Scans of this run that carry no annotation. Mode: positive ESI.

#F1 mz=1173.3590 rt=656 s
strong (>30%): 1173.3580 307.2628
medium (5-30%): 1171.8308 309.2763 308.2660 263.2372 245.2271 133.0864
weak (<5%): 1140.7328 1139.7343 264.2388 239.1485 195.1233 177.1138 89.0589

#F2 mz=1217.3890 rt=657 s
strong (>30%): 1217.3816 307.2628
medium (5-30%): 1215.8584 309.2756 308.2656 263.2365 245.2276 239.1491 195.1221 133.0866
weak (<5%): 1214.9030 1183.7660 1051.6765 325.2722 283.1747 264.2402 177.1110 89.0601

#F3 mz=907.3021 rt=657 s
strong (>30%): 907.3025 307.2637
medium (5-30%): 309.2773 308.2666 263.2357 245.2268 195.1264 177.1100 133.0855
weak (<5%): 766.9773 766.4660 311.2911 307.2001 306.2137 284.6966 284.1976 239.1473 109.1023 95.0870 89.0602

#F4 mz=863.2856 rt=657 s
strong (>30%): 863.2792 307.2624
medium (5-30%): 861.6223 311.2917 309.2755 308.2676 263.2354 245.2274 165.0919 133.0858 89.0601
weak (<5%): 860.5258 831.5548 822.6157 821.6151 744.0020 541.3770 239.1491 195.1205 195.0899 177.1124 151.1056 149.1323 147.1153 123.1197 121.1003 119.0847 109.1010

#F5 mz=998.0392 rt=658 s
strong (>30%): 307.2632
medium (5-30%): 789.4429 309.2752 308.2665 263.2387 245.2261 133.0856
weak (<5%): 995.3572 995.2313 994.7318 264.2420 239.1498 177.1124 89.0613

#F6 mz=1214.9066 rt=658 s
strong (>30%): 307.2631
medium (5-30%): 309.2745 308.2674 263.2367 245.2277 239.1493 195.1214 177.1115 133.0859
weak (<5%): 1214.9154 1211.8848 1211.3848 1210.8867 351.2892 283.1762 246.2286 89.0604

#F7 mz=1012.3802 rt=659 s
strong (>30%): 307.2633
medium (5-30%): 309.2738 308.2668 263.2370 245.2265 177.1123 133.0866
weak (<5%): 1009.6981 833.4676 264.2401 89.0595

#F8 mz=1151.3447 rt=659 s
strong (>30%): 1151.3424 307.2624
medium (5-30%): 1149.7969 309.2724 308.2673 263.2361 245.2243 177.1150 133.0869
weak (<5%): 1007.6552 369.2999 264.2436 239.1507 195.1252

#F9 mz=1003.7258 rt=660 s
strong (>30%): 1003.7294 307.2631
medium (5-30%): 1000.3557 1000.0266 999.6903 789.4442 309.2750 308.2668 263.2363 245.2274 133.0867
weak (<5%): 1000.6973 833.4691 790.4488 239.1515 177.1112

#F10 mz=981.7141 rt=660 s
strong (>30%): 307.2628
medium (5-30%): 981.7187 789.4402 745.4208 309.2739 308.2656 263.2363 245.2254 177.1112 133.0863
weak (<5%): 746.4192 195.1208 123.1173 109.1009 89.0613

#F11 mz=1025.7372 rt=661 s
strong (>30%): 307.2631
medium (5-30%): 1025.7458 833.4745 309.2776 308.2661 263.2367 245.2259 177.1116 133.0852
weak (<5%): 877.4948 834.4656 283.1719 264.2385 239.1490

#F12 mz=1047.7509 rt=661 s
strong (>30%): 307.2633
medium (5-30%): 1047.7540 1044.7239 1044.3914 1044.0449 1043.7208 309.2782 308.2653 263.2368 245.2249 133.0864
weak (<5%): 1045.0363 878.5099 877.4988 351.2917 283.2628 264.2417 195.1213 177.1128

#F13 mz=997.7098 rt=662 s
strong (>30%): 307.2633
medium (5-30%): 994.2239 789.4409 309.2741 308.2675 263.2372 245.2247 133.0860
weak (<5%): 995.6916 995.3528 995.2234 995.0152 994.7202 351.2883 264.2393 177.1140 89.0600

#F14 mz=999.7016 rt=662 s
strong (>30%): 307.2636
medium (5-30%): 999.6949 789.4495 309.2792 308.2681 264.2408 263.2373 245.2255 177.1134 133.0858
weak (<5%): 996.7391 790.4507 351.2892 283.2626 283.1727 239.1488 195.1237 89.0609

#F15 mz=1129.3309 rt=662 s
strong (>30%): 1129.3291 307.2635
medium (5-30%): 1127.8044 1126.7952 1007.6467 309.2750 308.2677 263.2367 245.2241 133.0857
weak (<5%): 1127.3182 1126.3010 1008.6492 325.2737 264.2384 195.1217 177.1122 89.0595

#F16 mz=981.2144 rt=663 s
strong (>30%): 981.2164 307.2634
medium (5-30%): 745.4189 309.2764 308.2685 263.2375 245.2271 133.0865
weak (<5%): 789.4507 746.4213 195.1222 177.1121 166.0912 109.1014 89.0611

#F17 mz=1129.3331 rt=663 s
strong (>30%): 1129.3326 307.2638
medium (5-30%): 1127.8035 1126.8018 1008.6555 1007.6488 309.2740 308.2668 263.2356 245.2259 133.0868
weak (<5%): 1127.3258 1126.3127 1125.7856 289.2529 264.2403 151.0979

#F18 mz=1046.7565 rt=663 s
strong (>30%): 307.2638
medium (5-30%): 1046.7532 1045.0603 1044.7322 1044.3866 1044.0530 1043.7228 1043.3829 1043.0482 309.2756 308.2680 263.2356 245.2262 133.0858 89.0603
weak (<5%): 877.5054 283.2643 239.1460 177.1128

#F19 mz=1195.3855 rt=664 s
strong (>30%): 1195.3723 307.2633
medium (5-30%): 1193.8446 1183.7537 309.2738 308.2661 263.2373 245.2254 133.0867
weak (<5%): 1193.3872 1184.7565 363.2443 283.1756 281.2494 264.2410 177.1119

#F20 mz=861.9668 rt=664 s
strong (>30%): 307.2628
medium (5-30%): 541.3731 430.3791 429.3752 309.2754 308.2659 263.2367 245.2268 195.1208 177.1110 166.0928 165.0913 133.0862 89.0608
weak (<5%): 859.5817 858.7427 821.6154 743.4946 707.3945 569.3137 442.3809 431.3923 351.2924 307.2118 283.1720 149.1312 121.1007 95.0854

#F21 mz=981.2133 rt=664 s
strong (>30%): 981.2154 307.2629
medium (5-30%): 789.4504 745.4174 309.2802 308.2669 263.2370 245.2252 177.1123 133.0860
weak (<5%): 746.4290 166.0927 163.1483 89.0600

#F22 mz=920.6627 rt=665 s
strong (>30%): 307.2634
medium (5-30%): 917.6353 309.2770 308.2666 263.2343 245.2274 133.0857
weak (<5%): 918.3127 917.3069 916.9843 916.6793 788.4812 787.5219 195.1248 177.1118 144.0772 89.0608

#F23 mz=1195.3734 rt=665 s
strong (>30%): 1195.3708 307.2631
medium (5-30%): 1193.8378 1183.7584 309.2755 308.2672 263.2381 133.0857
weak (<5%): 1193.4031 1184.7499 351.2864 281.2486 264.2387 245.2249 177.1134 109.1002

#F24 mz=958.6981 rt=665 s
strong (>30%): 307.2635
medium (5-30%): 958.7001 956.6537 955.9995 955.6683 955.3311 745.4176 517.4492 516.4417 443.3857 309.2790 308.2650 263.2373 245.2282 179.1071 133.0859
weak (<5%): 956.3337 701.3864 528.4447 444.3925 195.1215 177.1120 165.0907 123.1185 95.0873 89.0600

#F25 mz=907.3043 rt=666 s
strong (>30%): 907.3032 307.2629
medium (5-30%): 766.9688 766.4643 309.2720 308.2662 263.2365 245.2256 177.1132 133.0856 89.0610
weak (<5%): 905.6577 766.0128 741.5941 701.4045 310.2825 306.2081 246.2301 239.1488 181.1528 179.1806 165.1264 144.0779 97.1036

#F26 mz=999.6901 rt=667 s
strong (>30%): 307.2632
medium (5-30%): 999.6936 789.4415 309.2731 308.2669 263.2382 245.2276 177.1129 133.0865
weak (<5%): 997.2576 264.2393 195.1236 89.0597

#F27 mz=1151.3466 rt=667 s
strong (>30%): 1151.3438 307.2631
medium (5-30%): 1149.8187 1007.6464 309.2767 308.2678 264.2375 263.2360 245.2269 133.0860
weak (<5%): 1149.3341 1008.6423 281.2472

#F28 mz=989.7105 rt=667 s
strong (>30%): 307.2633
medium (5-30%): 989.7202 985.6836 789.4426 309.2725 308.2674 263.2364 245.2285 195.1211 133.0855 89.0610
weak (<5%): 986.3454 986.0283 177.1094 109.1034

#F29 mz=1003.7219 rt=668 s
strong (>30%): 1003.7292 307.2629
medium (5-30%): 1000.6974 1000.3610 1000.0280 999.6940 789.4448 309.2771 308.2657 263.2382 245.2253 177.1120 133.0872
weak (<5%): 1001.0316 833.4736 790.4492 239.1490 95.0862

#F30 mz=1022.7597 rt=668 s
strong (>30%): 307.2632
medium (5-30%): 1021.0461 1020.7032 1020.3745 1020.0418 1019.7087 1019.2673 833.4723 309.2759 308.2663 263.2369 245.2252 177.1125 133.0846 89.0598
weak (<5%): 1018.7781 1018.7294 570.3688 325.2741 264.2386

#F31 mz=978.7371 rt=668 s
strong (>30%): 307.2634
medium (5-30%): 977.0122 976.6753 976.3487 976.0098 975.6703 745.4196 309.2757 308.2657 263.2373 245.2250 177.1135 133.0862
weak (<5%): 789.4495 746.4262 351.2864 283.1757 264.2392

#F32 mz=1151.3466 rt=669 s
strong (>30%): 1151.3401 307.2628
medium (5-30%): 1149.8090 309.2781 308.2666 264.2403 263.2366 245.2269 177.1135 133.0872
weak (<5%): 1149.3248 1008.6552 1007.6548 369.2998 307.2138 283.1792 89.0595

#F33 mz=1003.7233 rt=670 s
strong (>30%): 307.2627
medium (5-30%): 1003.7307 1000.6959 1000.3636 1000.0273 999.6931 789.4469 309.2765 308.2675 263.2371 245.2278 133.0853
weak (<5%): 548.3533 264.2407 195.1231 177.1141 151.1469

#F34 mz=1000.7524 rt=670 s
strong (>30%): 307.2636
medium (5-30%): 999.0244 789.4421 308.2681 263.2371 245.2281 177.1120 133.0869
weak (<5%): 997.2515 548.3508 309.2750 289.2505 264.2391

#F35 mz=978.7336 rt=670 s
strong (>30%): 307.2636
medium (5-30%): 977.0224 976.6774 976.3437 976.0074 975.6784 745.4149 309.2752 308.2655 263.2381 245.2262 177.1116 133.0856
weak (<5%): 839.5858 789.4409 746.4196 613.3416 264.2382 195.1256 165.1634 123.1158 89.0611

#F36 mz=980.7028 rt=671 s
strong (>30%): 980.7080 307.2642
medium (5-30%): 976.6762 789.4431 745.4209 309.2716 308.2664 263.2386 245.2260 133.0871
weak (<5%): 977.0159 746.4201 526.8439 239.1476 177.1123

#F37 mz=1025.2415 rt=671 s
strong (>30%): 1025.2419 307.2632
medium (5-30%): 833.4740 309.2801 308.2671 263.2379 245.2248 177.1145 133.0869
weak (<5%): 877.4988 834.4907 570.3723 264.2401 239.1491 195.1238 89.0603

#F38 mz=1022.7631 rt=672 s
strong (>30%): 307.2633
medium (5-30%): 1021.0370 1020.7065 1020.3653 1020.0389 1019.7059 1019.2650 1018.7533 834.4706 833.4700 309.2775 308.2651 263.2377 245.2262 177.1139 133.0869
weak (<5%): 1020.2635 570.8704 570.3633 351.2886 283.1766 264.2396 239.1511 195.1242 89.0585

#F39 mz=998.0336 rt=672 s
strong (>30%): 307.2637
medium (5-30%): 996.0247 995.6948 995.2263 994.7252 789.4496 309.2764 308.2663 263.2368 245.2258 177.1121 133.0853
weak (<5%): 996.2328 995.3658 994.9953 790.4476 264.2395 89.0603

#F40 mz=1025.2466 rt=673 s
strong (>30%): 1025.2439 307.2632
medium (5-30%): 833.4666 309.2774 308.2670 263.2382 245.2272 133.0863
weak (<5%): 877.5031 239.1492 177.1125 89.0608

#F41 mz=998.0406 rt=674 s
strong (>30%): 307.2625
medium (5-30%): 995.7276 995.6865 995.2239 994.7297 789.4467 309.2745 308.2662 263.2370 245.2240 177.1117 133.0865
weak (<5%): 996.0257 995.3633 995.0224 325.2702 239.1488

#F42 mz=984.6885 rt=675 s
strong (>30%): 982.2217 981.7180 981.2158 307.2633
medium (5-30%): 984.6801 982.7265 981.0171 980.7125 309.2731 308.2670 263.2365 245.2270 133.0862
weak (<5%): 981.3461 239.1483 177.1134

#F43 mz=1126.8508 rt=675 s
strong (>30%): 307.2637
medium (5-30%): 1123.1073 1007.6550 309.2761 308.2675 263.2367 245.2277 133.0855
weak (<5%): 1123.7725 1123.4320 1008.6476 875.5693 325.2730 264.2406 246.2314 177.1119

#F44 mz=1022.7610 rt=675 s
strong (>30%): 307.2628
medium (5-30%): 1021.0438 1020.7116 1020.3717 1020.0418 1019.7632 1019.6976 1019.2655 1018.7658 833.4700 309.2762 308.2663 263.2366 245.2266 133.0869
weak (<5%): 1020.2711 1019.3575 877.5068 570.3607 327.2040 264.2366 177.1127 166.0908 121.1006 89.0601

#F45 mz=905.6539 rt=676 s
strong (>30%): 307.2632
medium (5-30%): 902.6296 766.9695 766.4691 309.2757 308.2654 306.2097 263.2367 245.2262 177.1112 166.0902 133.0855 109.1023 89.0617
weak (<5%): 902.9694 902.3035 901.9695 901.6207 788.4857 773.4406 767.4648 328.2217 284.1943 246.2320 239.1501 165.0910 135.1176 97.1027

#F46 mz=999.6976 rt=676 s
strong (>30%): 307.2632
medium (5-30%): 999.6909 996.0217 789.4462 309.2718 308.2657 263.2367 245.2248 177.1118 133.0873
weak (<5%): 997.2408 996.7285 996.2278 995.7181 833.4772 790.4496 264.2407 239.1491 109.1011

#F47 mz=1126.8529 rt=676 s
strong (>30%): 307.2636
medium (5-30%): 1123.0963 1007.6573 657.4535 309.2773 308.2682 263.2370 245.2258 133.0859
weak (<5%): 1123.4332 1008.6505 325.2707 264.2422 246.2311 195.1247 177.1110 109.0993 89.0622

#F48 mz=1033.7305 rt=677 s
strong (>30%): 307.2630
medium (5-30%): 1030.7355 1030.0518 1029.7133 309.2767 308.2662 264.2386 263.2370 245.2262 177.1127 133.0863
weak (<5%): 1031.7610 1031.2417 1030.3838 351.2948 283.2658 195.1240 137.1326

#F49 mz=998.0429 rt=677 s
strong (>30%): 307.2632
medium (5-30%): 995.7134 995.3575 789.4421 309.2771 308.2663 263.2365 245.2264 177.1110 133.0865
weak (<5%): 996.0150 995.2258 995.0180 994.7269 925.5950 283.1759 81.0706

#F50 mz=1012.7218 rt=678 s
strong (>30%): 307.2639
medium (5-30%): 1012.7322 833.4691 309.2793 308.2678 263.2378 245.2244 177.1115 133.0873
weak (<5%): 1010.6990 1010.3541 1010.0449 1009.2266 289.2534 123.1171 95.0854 89.0600

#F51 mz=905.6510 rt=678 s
strong (>30%): 307.2631
medium (5-30%): 902.3001 901.6168 795.4496 788.4805 773.4315 767.4688 766.9753 766.4664 328.2224 309.2745 308.2685 306.2140 263.2377 245.2254 239.1482 177.1129 133.0856 95.0875 89.0610
weak (<5%): 905.6602 902.9683 902.6311 788.9821 328.7266 264.2437 166.0908 161.1344

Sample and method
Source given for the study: food metagenome
Instrument: maXis
Preparation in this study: Standard global foodomics ethanol extraction; C18 reversed-phase UHPLC; Bruker maXis Impact QTOF, positive polarity LC-MS/MS.
Beverage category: soda
Material: dr. pepper
Extract: ethanol extraction
Method: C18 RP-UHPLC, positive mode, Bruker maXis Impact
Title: GFOP beverage
